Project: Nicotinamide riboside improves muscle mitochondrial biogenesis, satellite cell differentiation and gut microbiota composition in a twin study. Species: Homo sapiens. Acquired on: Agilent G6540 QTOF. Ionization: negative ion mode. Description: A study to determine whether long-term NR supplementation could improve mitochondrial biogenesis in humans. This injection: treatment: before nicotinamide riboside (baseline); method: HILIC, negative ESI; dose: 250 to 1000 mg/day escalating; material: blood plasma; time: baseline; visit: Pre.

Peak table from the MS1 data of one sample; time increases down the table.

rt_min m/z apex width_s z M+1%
2.20 450.989 8.6e2 4 - -
2.20 607.002 8.6e2 10 - -
2.20 316.987 8.0e2 10 - -
2.21 486.997 1.1e3 6 - -
2.21 259.002 1.0e3 3 - -
2.21 434.998 9.8e2 17 - -
2.21 659.003 9.6e2 18 - -
2.21 336.992 9.4e2 19 - -
2.21 378.997 8.4e2 20 - -
2.21 705.008 8.0e2 4 - -
2.22 344.986 1.3e3 32 - -
2.22 484.999 1.1e3 21 - -
2.22 384.993 9.6e2 13 - -
2.22 703.003 8.6e2 28 - -
2.22 714.999 8.4e2 39 - -
2.22 795.002 8.3e2 18 - -
2.23 567.000 9.9e2 8 - -
2.23 711.001 9.6e2 21 - -
2.23 390.997 9.2e2 6 - -
2.23 689.001 8.3e2 23 - -
2.23 748.996 8.1e2 8 - -
2.24 386.993 1.2e3 17 - -
2.24 480.997 1.0e3 24 - -
2.24 765.005 1.0e3 21 - -
2.24 610.999 9.1e2 34 - -
2.24 633.000 8.9e2 13 - -
2.24 909.014 8.7e2 13 - -
2.24 563.002 8.7e2 6 - -
2.24 580.994 8.3e2 7 - -
2.25 342.989 1.2e3 6 - -
2.25 306.994 1.0e3 12 - -
2.25 544.997 9.6e2 24 - -
2.25 392.987 8.6e2 6 - -
2.25 675.001 8.4e2 15 - -
2.25 524.999 8.0e2 7 - -
2.26 338.992 1.2e3 2 - -
2.26 464.997 1.1e3 26 - -
2.26 262.994 1.1e3 10 - -
2.26 551.000 8.5e2 7 - -
2.26 816.998 8.5e2 13 - -
2.27 637.000 1.0e3 45 - -
2.27 346.994 9.7e2 4 - -
2.27 542.997 9.0e2 22 - -
2.27 384.997 8.1e2 4 - -
2.28 631.001 1.0e3 9 - -
2.28 462.994 9.1e2 17 - -
2.29 532.994 9.3e2 13 - -
2.29 707.002 8.5e2 41 - -
2.29 656.995 8.5e2 9 - -
2.29 428.994 8.0e2 7 - -
2.30 470.998 1.2e3 6 - -
2.30 366.999 1.1e3 10 - -
2.30 476.991 9.9e2 10 - -
2.30 414.999 9.9e2 18 - -
2.30 737.000 8.8e2 13 - -
2.30 524.989 8.0e2 7 - -
2.31 359.000 1.3e3 6 - -
2.31 458.992 1.2e3 18 - -
2.31 318.990 1.1e3 22 - -
2.31 487.004 9.7e2 6 - -
2.31 259.002 9.3e2 21 - -
2.31 446.992 9.0e2 4 - -
2.31 1033.992 9.0e2 59 - -
2.31 512.994 8.7e2 4 - -
2.31 371.002 8.6e2 6 - -
2.31 412.993 8.2e2 14 - -
2.32 744.995 9.2e2 23 - -
2.32 607.001 9.1e2 15 - -
2.33 341.000 1.2e3 23 - -
2.33 624.996 9.5e2 3 - -
2.33 579.000 8.8e2 9 - -
2.33 767.001 8.5e2 21 - -
2.33 507.001 8.4e2 4 - -
2.34 696.999 9.3e2 22 - -
2.34 550.994 8.9e2 6 - -
2.34 250.994 8.0e2 10 - -
2.35 596.998 9.9e2 43 - -
2.35 338.996 9.3e2 12 - -
2.35 183.015 8.1e2 4 - -
2.35 384.987 8.0e2 9 - -
2.36 342.990 1.1e3 11 - -
2.36 508.992 9.7e2 22 - -
2.36 392.990 9.2e2 9 - -
2.36 533.002 8.4e2 6 - -
2.37 616.998 1.0e3 39 - -
2.37 627.004 9.5e2 6 - -
2.37 574.995 9.5e2 51 - -
2.38 420.994 1.1e3 20 - -
2.38 709.012 9.7e2 12 - -
2.38 448.996 9.4e2 9 - -
2.38 628.998 8.6e2 34 - -
2.38 486.985 8.1e2 4 - -
2.39 438.993 1.0e3 26 - -
2.39 526.995 1.0e3 10 - -
2.39 600.998 9.0e2 12 - -
2.39 813.004 8.0e2 17 - -
2.40 256.989 1.1e3 9 - -
2.40 454.997 9.8e2 20 - -
2.40 296.993 8.1e2 9 - -
2.41 510.996 9.7e2 29 - -
2.41 789.006 9.0e2 32 - -
2.41 721.000 8.9e2 20 - -
2.41 398.993 8.6e2 7 - -
2.41 446.997 8.4e2 20 - -
2.41 134.865 8.4e2 12 - -
2.42 426.995 1.2e3 7 - -
2.42 639.000 1.0e3 21 - -
2.42 466.996 9.8e2 20 - -
2.42 302.988 9.0e2 39 - -
2.43 555.001 1.1e3 21 - -
2.43 532.992 9.3e2 5 - -
2.44 298.994 1.0e3 13 - -
2.44 354.999 9.6e2 9 - -
2.44 316.990 9.5e2 32 - -
2.44 666.997 8.2e2 23 - -
2.44 647.005 8.2e2 7 - -
2.45 528.996 1.1e3 16 - -
2.45 622.999 1.1e3 29 - -
2.45 551.000 1.0e3 18 - -
2.45 669.001 9.7e2 29 - -
2.45 352.995 9.1e2 13 - -
2.45 386.990 9.1e2 3 - -
2.45 360.990 8.1e2 9 - -
2.46 576.995 1.1e3 22 - -
2.46 602.999 9.1e2 21 - -
2.46 388.996 9.0e2 9 - -
2.46 242.989 8.7e2 68 - -
2.46 520.997 8.1e2 10 - -
2.47 314.991 1.3e3 62 - -
2.47 456.995 1.1e3 24 - -
2.47 130.992 1.1e3 11 - -
2.47 564.996 1.0e3 25 - -
2.47 701.003 8.4e2 41 - -
2.47 753.003 8.2e2 21 - -
2.49 400.990 1.1e3 21 - -
2.49 464.996 1.1e3 25 - -
2.49 500.997 1.1e3 34 - -
2.49 470.997 1.0e3 7 - -
2.49 366.992 1.0e3 8 - -
2.49 713.001 9.7e2 23 - -
2.49 312.990 9.4e2 18 - -
2.49 557.000 9.4e2 12 - -
2.49 807.001 9.3e2 19 - -
2.49 588.992 8.9e2 10 - -
2.49 833.000 8.7e2 15 - -
2.49 837.002 8.3e2 23 - -
2.49 723.000 8.0e2 18 - -
2.50 434.997 1.1e3 4 - -
2.50 648.996 1.0e3 29 - -
2.50 412.991 9.9e2 7 - -
2.50 667.004 9.7e2 7 - -
2.50 444.993 9.5e2 42 - -
2.50 516.995 9.4e2 11 - -
2.50 719.003 9.4e2 26 - -
2.50 632.996 9.3e2 15 - -
2.50 322.994 9.2e2 22 - -
2.50 405.000 9.1e2 4 - -
2.50 711.002 9.0e2 48 - -
2.50 416.995 8.9e2 27 - -
2.50 805.011 8.8e2 7 - -
2.50 650.997 8.5e2 13 - -
2.50 588.998 8.5e2 5 - -
2.50 679.000 8.4e2 36 - -
2.50 503.002 8.4e2 5 - -
2.50 478.997 8.3e2 31 - -
2.50 352.989 8.3e2 7 - -
2.50 757.003 8.2e2 75 - -
2.50 670.998 8.2e2 10 - -
2.51 604.998 1.1e3 26 - -
2.51 290.987 1.1e3 6 - -
2.51 274.995 1.0e3 9 - -
2.51 398.994 1.0e3 11 - -
2.51 228.992 9.8e2 14 - -
2.51 458.994 9.6e2 17 - -
2.51 448.995 9.6e2 21 - -
2.51 654.999 9.4e2 36 - -
2.51 518.992 9.2e2 20 - -
2.51 885.548 9.2e2 4 - -
2.51 733.003 9.2e2 22 - -
2.51 645.001 9.0e2 18 - -
2.51 538.993 8.5e2 18 - -
2.52 584.998 1.3e3 65 - -
2.52 450.994 1.2e3 51 - -
2.52 490.999 1.2e3 6 - -
2.52 406.995 1.0e3 24 - -
2.52 755.002 9.7e2 20 - -
2.52 663.002 9.6e2 24 - -
2.52 740.997 9.5e2 15 - -
2.52 344.988 9.4e2 6 - -
2.52 544.996 9.1e2 30 - -
2.52 907.008 8.1e2 15 - -
2.53 432.996 1.2e3 61 - -
2.53 572.999 1.1e3 40 - -
2.53 540.996 1.1e3 56 - -
2.53 498.998 1.0e3 17 - -
2.53 601.004 9.6e2 13 - -
2.53 428.997 9.5e2 12 - -
2.53 608.998 9.3e2 35 - -
2.53 552.998 9.0e2 16 - -
2.53 590.994 8.9e2 8 - -
2.53 579.005 8.7e2 4 - -
2.53 643.004 8.5e2 15 - -
2.53 613.007 8.5e2 5 - -
2.53 360.993 8.3e2 6 - -
2.53 621.002 8.3e2 13 - -
2.54 704.999 1.2e3 26 1 33
2.54 334.994 1.1e3 8 - -
2.54 522.998 1.1e3 32 - -
2.54 558.998 9.5e2 13 - -
2.54 625.001 8.7e2 12 - -
2.54 598.992 8.6e2 9 - -
2.54 640.990 8.0e2 8 - -
2.54 675.005 8.0e2 7 - -
2.55 338.994 1.1e3 7 - -
2.55 686.998 9.7e2 21 - -
2.55 414.994 9.4e2 21 - -
2.55 841.001 9.2e2 23 - -
2.55 566.996 9.0e2 25 - -
2.56 294.984 1.3e3 7 - -
2.56 430.993 1.2e3 15 - -
2.56 492.995 1.0e3 12 - -
2.56 558.990 8.9e2 6 - -
2.56 526.994 8.5e2 21 - -
2.57 473.001 1.2e3 14 - -
2.57 516.997 9.3e2 7 - -
2.57 424.993 8.4e2 13 - -
2.57 642.999 8.2e2 20 - -
2.58 462.997 9.0e2 24 - -
2.58 612.997 8.7e2 13 - -
2.58 683.010 8.0e2 4 - -
2.59 228.037 8.9e2 19 - -
2.59 292.987 8.4e2 20 - -
2.60 476.990 1.1e3 7 - -
2.60 118.993 8.5e2 41 - -
2.60 859.006 8.3e2 47 - -
2.61 390.999 1.3e3 19 - -
2.61 518.998 1.0e3 17 - -
2.61 659.003 8.9e2 19 - -
2.61 765.002 8.6e2 5 - -
2.61 652.998 8.6e2 61 - -
2.61 671.003 8.5e2 8 - -
2.62 510.996 9.7e2 11 - -
2.62 583.000 8.7e2 5 - -
2.62 402.995 8.7e2 35 - -
2.62 763.001 8.6e2 21 - -
2.63 731.003 1.0e3 67 - -
2.63 406.997 1.0e3 6 - -
2.63 605.001 1.0e3 36 - -
2.63 657.002 9.5e2 15 - -
2.63 579.001 8.8e2 12 - -
2.63 661.001 8.7e2 8 - -
2.63 665.005 8.4e2 9 - -
2.63 702.994 8.0e2 9 - -
2.64 426.987 1.1e3 7 - -
2.64 334.991 9.4e2 8 - -
2.64 532.997 9.2e2 40 - -
2.64 388.999 9.1e2 6 - -
2.64 354.989 8.9e2 4 - -
2.64 373.001 8.2e2 10 - -
2.65 512.999 1.2e3 33 - -
2.65 560.995 1.0e3 17 - -
2.65 638.995 1.0e3 12 - -
2.65 477.001 9.7e2 6 - -
2.65 680.998 9.3e2 41 - -
2.65 612.998 8.9e2 6 - -
2.65 342.029 8.0e2 10 - -
2.65 470.999 8.0e2 6 - -
2.66 580.998 1.3e3 64 - -
2.66 490.993 1.1e3 16 - -
2.66 480.995 1.0e3 29 - -
2.66 514.998 9.8e2 48 - -
2.66 318.991 9.5e2 6 - -
2.67 434.993 1.1e3 21 - -
2.67 472.994 9.9e2 6 - -
2.67 502.997 9.4e2 34 - -
2.67 388.994 9.2e2 5 - -
2.67 412.997 9.1e2 5 - -
2.67 442.996 9.0e2 21 - -
2.67 386.992 9.0e2 15 - -
2.67 416.990 8.8e2 6 - -
2.67 725.001 8.6e2 23 - -
2.68 484.996 1.1e3 28 - -
2.68 336.991 9.8e2 31 - -
2.68 370.996 9.8e2 22 - -
2.68 352.993 9.3e2 9 - -
2.68 654.999 8.6e2 29 - -
2.69 392.988 1.0e3 10 - -
2.69 636.996 1.0e3 6 - -
2.69 665.000 9.1e2 33 - -
2.70 420.992 9.8e2 8 - -
2.71 440.996 1.1e3 9 - -
2.71 649.004 1.0e3 21 - -
2.71 338.992 9.8e2 6 - -
2.71 410.997 8.8e2 6 - -
2.71 841.015 8.3e2 6 - -
2.71 703.004 8.3e2 7 - -
2.71 695.005 8.1e2 10 - -
2.71 640.999 8.1e2 18 - -
2.72 356.990 1.2e3 7 - -
2.72 406.990 9.9e2 3 - -
2.72 572.995 9.5e2 17 - -
2.72 677.004 9.4e2 20 - -
2.72 476.986 8.4e2 5 - -
2.73 364.994 9.3e2 7 - -
2.73 672.998 9.0e2 44 - -
2.73 568.999 8.6e2 19 - -
2.73 895.005 8.1e2 34 - -
2.74 600.995 1.0e3 20 - -
2.74 348.994 1.0e3 26 - -
2.74 362.991 9.7e2 23 - -
2.74 558.987 9.2e2 4 - -
2.74 781.000 9.0e2 6 - -
2.75 474.994 1.1e3 45 - -
2.75 410.991 1.1e3 8 - -
2.75 452.997 1.0e3 18 - -
2.75 236.981 9.5e2 19 - -
2.75 342.991 8.9e2 13 - -
2.75 508.989 8.0e2 16 - -
2.76 368.994 1.1e3 12 - -
2.76 341.001 1.0e3 13 - -
2.76 588.998 9.9e2 18 - -
2.76 486.996 9.6e2 20 - -
2.76 691.001 9.2e2 43 - -
2.76 666.998 8.7e2 14 - -
2.76 402.999 8.5e2 7 - -
2.76 306.992 8.4e2 9 - -
2.77 268.987 1.2e3 31 - -
2.77 430.997 1.2e3 13 - -
2.77 400.993 1.0e3 13 - -
2.77 555.001 9.5e2 13 - -
2.77 685.000 8.4e2 45 - -
2.77 404.999 8.3e2 9 - -
2.78 587.000 1.2e3 39 - -
2.78 473.000 1.0e3 12 - -
2.78 476.998 8.6e2 4 - -
2.79 300.993 1.1e3 29 - -
2.79 759.011 1.1e3 6 - -
2.79 694.997 9.0e2 9 - -
2.79 318.990 9.0e2 6 - -
2.79 546.994 8.9e2 20 - -
2.79 801.003 8.8e2 88 - -
2.79 511.000 8.7e2 12 - -
2.79 398.991 8.1e2 10 - -
2.80 483.000 1.1e3 5 - -
2.80 458.989 1.1e3 15 - -
2.80 422.999 1.1e3 42 - -
2.80 528.996 1.0e3 26 - -
2.80 424.989 9.5e2 6 - -
2.80 454.999 9.3e2 18 - -
2.80 488.990 9.0e2 10 - -
2.80 366.997 8.2e2 9 - -
2.81 505.000 1.1e3 21 - -
2.81 556.995 9.5e2 25 - -
2.81 552.994 8.8e2 6 - -
2.81 550.998 8.3e2 4 - -
2.82 250.993 9.5e2 16 - -
2.82 392.992 9.3e2 11 - -
2.82 460.993 8.9e2 21 - -
2.82 380.995 8.1e2 17 - -
2.83 356.995 1.3e3 27 - -
2.83 534.997 1.1e3 45 - -
2.83 354.990 9.6e2 10 - -
2.83 670.993 9.3e2 13 - -
2.83 394.993 9.2e2 8 - -
2.84 248.962 1.3e3 20 - -
2.84 426.992 1.2e3 26 - -
2.84 536.999 1.1e3 39 - -
2.84 438.992 1.0e3 13 - -
2.84 372.996 9.4e2 5 - -
2.85 596.999 1.0e3 32 - -
2.85 476.992 1.0e3 3 - -
2.85 441.000 9.7e2 4 - -
2.85 669.003 9.6e2 26 - -
2.85 334.990 8.5e2 15 - -
2.85 765.002 8.4e2 13 - -
2.85 590.996 8.2e2 6 - -
2.86 620.998 1.1e3 32 - -
2.86 632.998 8.4e2 21 - -
2.86 481.001 8.0e2 11 - -
2.87 526.988 1.1e3 6 - -
2.87 388.996 1.1e3 4 - -
2.87 482.992 8.4e2 7 - -
2.87 412.982 8.4e2 6 - -
2.88 390.997 1.2e3 23 - -
2.88 449.000 1.1e3 7 - -
2.88 259.001 9.8e2 22 - -
2.88 487.005 9.4e2 4 - -
2.89 468.994 1.2e3 27 - -
2.89 470.995 1.2e3 26 - -
2.89 382.997 1.1e3 18 - -
2.89 512.993 1.0e3 4 - -
2.89 256.986 9.5e2 7 - -
2.89 314.995 9.1e2 5 - -
2.89 617.004 9.0e2 3 - -
2.89 412.993 8.5e2 23 - -
2.89 230.988 8.4e2 19 - -
2.90 386.993 1.1e3 17 - -
2.90 456.997 9.4e2 20 - -
2.90 416.997 9.1e2 21 - -
2.90 725.003 8.9e2 20 - -
